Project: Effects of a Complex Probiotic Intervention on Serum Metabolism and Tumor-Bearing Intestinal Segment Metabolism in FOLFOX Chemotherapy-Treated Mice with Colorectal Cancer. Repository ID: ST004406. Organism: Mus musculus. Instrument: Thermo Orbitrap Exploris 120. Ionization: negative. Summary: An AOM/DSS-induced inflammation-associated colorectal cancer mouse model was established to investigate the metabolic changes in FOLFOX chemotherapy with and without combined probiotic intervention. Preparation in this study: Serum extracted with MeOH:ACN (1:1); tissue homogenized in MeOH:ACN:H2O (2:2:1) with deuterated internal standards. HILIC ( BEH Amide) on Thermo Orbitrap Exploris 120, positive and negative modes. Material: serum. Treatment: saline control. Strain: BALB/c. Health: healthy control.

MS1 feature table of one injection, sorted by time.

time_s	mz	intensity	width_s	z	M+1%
251	384.833	8.5e4	3	-	-
251	392.941	6.5e4	2	-	-
251	166.014	6.2e4	5	-	-
251	82.954	6.0e4	5	-	-
251	208.937	5.7e4	4	-	-
251	235.991	5.0e4	5	-	-
251	171.910	4.9e4	12	-	-
251	211.970	4.6e4	3	-	-
251	274.879	4.1e4	3	-	-
251	203.055	4.0e4	7	-	-
251	373.042	3.7e4	3	-	-
251	105.989	3.0e4	15	-	-
251	212.968	2.8e4	19	-	-
251	88.988	1.9e6	8	1	3
251	262.952	2.9e5	5	-	-
251	85.029	1.7e5	3	-	-
251	132.030	1.7e5	8	-	-
251	340.930	1.1e5	5	-	-
251	333.058	8.1e4	3	-	-
251	282.947	7.4e4	8	-	-
251	132.995	6.7e4	35	-	-
251	261.001	4.2e4	4	-	-
251	304.999	3.8e4	7	-	-
251	263.952	3.6e4	5	-	-
252	200.965	1.2e5	10	-	-
252	101.980	7.3e4	15	-	-
252	364.950	3.8e4	6	-	-
253	111.008	6.7e5	4	1	6
253	173.965	1.4e5	34	-	-
253	187.024	4.8e4	7	-	-
253	298.922	3.7e4	11	-	-
253	181.009	2.6e4	37	-	-
254	85.029	6.6e5	4	1	4
254	146.965	5.8e5	4	-	-
254	171.006	2.3e5	10	1	5
254	260.088	3.2e4	5	-	-
254	212.980	3.1e5	2	-	-
254	303.082	1.9e5	3	-	-
254	285.072	1.4e5	3	-	-
255	138.980	3.9e4	11	-	-
255	563.181	3.5e4	3	-	-
257	101.024	3.7e5	5	-	-
257	189.040	7.3e4	4	-	-
257	300.048	3.0e4	8	-	-
257	246.980	3.0e4	29	-	-
258	595.769	7.2e4	5	2	63
258	229.010	3.8e4	4	-	-
259	175.024	1.6e6	4	1	7
259	157.014	1.7e5	4	-	-
260	305.022	2.9e4	34	-	-
261	146.965	1.0e6	7	-	-
261	274.975	3.1e4	35	-	-
262	217.991	3.0e4	28	-	-
263	616.192	1.1e5	4	2	56
264	794.823	7.4e4	3	2	75
267	101.024	3.3e5	4	-	-
267	158.993	1.8e5	6	-	-
267	673.280	3.5e4	3	-	-
267	344.957	2.6e4	36	-	-
267	710.814	1.6e5	4	2	70
267	660.291	1.1e5	4	2	74
268	146.965	1.2e6	14	-	-
270	174.988	1.6e5	16	1	8
271	781.317	2.5e5	4	2	66
271	239.039	1.3e5	43	-	-
271	792.308	2.7e4	3	2	66
273	803.830	7.1e4	2	-	-
274	837.829	5.5e4	5	2	71
274	840.832	5.3e4	5	2	73
274	90.984	4.8e4	5	-	-
274	818.851	1.3e6	5	2	78
274	141.016	9.0e5	14	-	-
274	768.327	3.0e5	5	2	79
274	829.842	1.2e5	5	2	88
274	545.565	7.8e4	6	3	97
274	91.039	3.6e4	5	-	-
274	779.319	2.7e4	5	2	73
275	162.030	5.7e4	47	-	-
275	673.704	5.0e4	6	2	57
275	203.103	3.4e4	14	-	-
275	848.819	3.2e4	5	-	-
275	787.316	3.2e4	4	2	110
275	381.008	2.8e4	32	-	-
276	115.003	1.3e5	26	-	-
276	796.322	5.6e4	6	2	74
276	899.876	4.6e4	2	2	89
276	259.022	4.1e4	12	-	-
276	154.974	2.8e4	19	-	-
276	176.043	2.6e4	27	-	-
276	846.378	2.6e4	5	2	72
277	88.988	9.9e5	14	-	-
277	101.024	5.7e5	15	-	-
277	147.029	1.0e5	61	-	-
277	896.901	8.1e4	5	2	84
277	1088.775	6.5e4	15	-	-
277	302.146	4.1e4	7	-	-
277	178.983	3.5e4	49	-	-
277	223.019	3.0e4	41	-	-
278	804.320	1.9e5	3	2	98
278	196.994	1.3e5	62	-	-
278	1088.401	3.7e4	17	-	-
278	141.016	9.4e5	6	-	-
278	117.019	1.4e5	20	-	-
278	967.798	6.3e4	12	-	-
278	304.999	3.1e4	12	-	-
278	870.816	3.0e4	5	-	-
278	112.040	2.9e4	32	-	-
279	205.035	5.2e4	16	-	-
279	968.020	4.7e4	17	-	-
279	242.079	4.4e4	7	-	-
279	161.009	4.0e4	20	-	-
279	967.356	3.8e4	10	-	-
279	299.005	3.5e4	39	-	-
280	274.140	9.1e4	8	1	17
280	1088.899	5.7e4	12	-	-
280	968.132	3.1e4	9	-	-
280	360.952	3.0e4	19	-	-
281	967.908	6.8e4	6	-	-
281	340.930	6.8e4	15	-	-
281	312.855	3.5e4	20	-	-
281	870.717	3.1e4	10	-	-
281	1089.278	3.0e4	16	-	-
281	310.854	2.8e4	18	-	-
281	116.071	1.3e5	63	-	-
281	163.024	3.4e4	24	-	-
282	146.965	8.6e5	6	-	-
282	967.465	8.5e4	4	-	-
282	425.079	6.4e4	16	1	18
282	824.249	3.8e4	5	2	100
283	143.991	7.8e4	42	-	-
283	967.688	5.9e4	12	-	-
283	84.951	2.7e4	22	-	-
283	309.855	2.7e4	19	-	-
283	290.953	2.6e4	11	-	-
283	256.918	2.6e4	19	-	-
284	116.928	9.3e4	20	-	-
285	1088.649	6.1e4	12	-	-
285	236.064	3.8e4	26	-	-
285	1088.525	5.3e4	12	2	94
285	611.143	4.6e4	17	-	-
287	294.992	1.0e5	13	-	-
287	372.970	3.9e4	8	-	-
288	89.024	1.0e6	32	-	-
288	116.928	1.1e5	21	-	-
288	283.256	3.9e4	15	-	-
288	293.996	2.8e4	14	-	-
288	111.008	1.2e5	31	-	-
288	213.085	6.8e4	8	-	-
288	87.008	3.8e4	42	-	-
289	101.024	3.0e5	9	-	-
289	270.002	4.7e4	42	-	-
290	216.059	5.8e4	8	-	-
290	305.047	4.0e4	9	-	-
290	870.919	3.8e4	9	-	-
291	118.998	2.8e4	28	-	-
291	131.082	3.0e5	15	1	6
291	255.106	1.5e5	19	1	9
291	337.109	3.2e4	18	-	-
292	173.104	7.0e5	16	1	6
292	96.969	1.1e5	27	-	-
292	271.080	3.3e4	18	-	-
293	258.081	7.8e4	17	-	-
293	967.576	6.7e4	10	-	-
293	279.996	3.9e4	39	-	-
294	242.051	4.7e4	32	-	-
294	369.197	4.3e4	12	-	-
294	217.057	3.5e4	14	-	-
294	154.062	4.7e5	39	1	8
294	265.056	4.1e4	11	-	-
294	328.026	3.6e4	20	-	-
294	236.098	3.3e4	12	-	-
295	146.965	1.9e6	21	-	-
295	398.122	1.4e5	24	1	17
295	307.150	1.2e5	18	1	14
295	341.191	7.0e4	14	1	15
295	293.062	3.8e4	15	-	-
296	145.098	1.1e6	12	1	6
296	319.062	1.9e5	17	-	-
296	230.075	1.4e5	27	1	11
296	425.122	1.0e5	24	-	-
296	330.031	9.2e4	31	1	16
296	320.046	6.7e4	25	-	-
296	469.159	3.9e4	18	-	-
297	313.185	7.8e4	15	-	-
297	496.159	3.0e4	22	-	-
298	369.096	2.7e4	26	-	-
299	141.016	6.0e5	3	-	-
299	348.041	7.0e4	31	1	19
299	133.014	5.9e5	3	-	-
300	103.040	1.7e5	9	-	-
301	278.000	6.2e5	36	-	-
301	1088.525	3.3e4	7	-	-
302	243.074	2.6e4	23	-	-
302	229.979	2.6e4	29	-	-
303	356.170	6.6e4	46	-	-
304	88.988	2.7e5	13	-	-
304	101.024	2.4e5	7	-	-
304	166.983	1.3e5	45	-	-
304	227.100	1.3e5	28	-	-
304	307.956	7.3e4	24	-	-
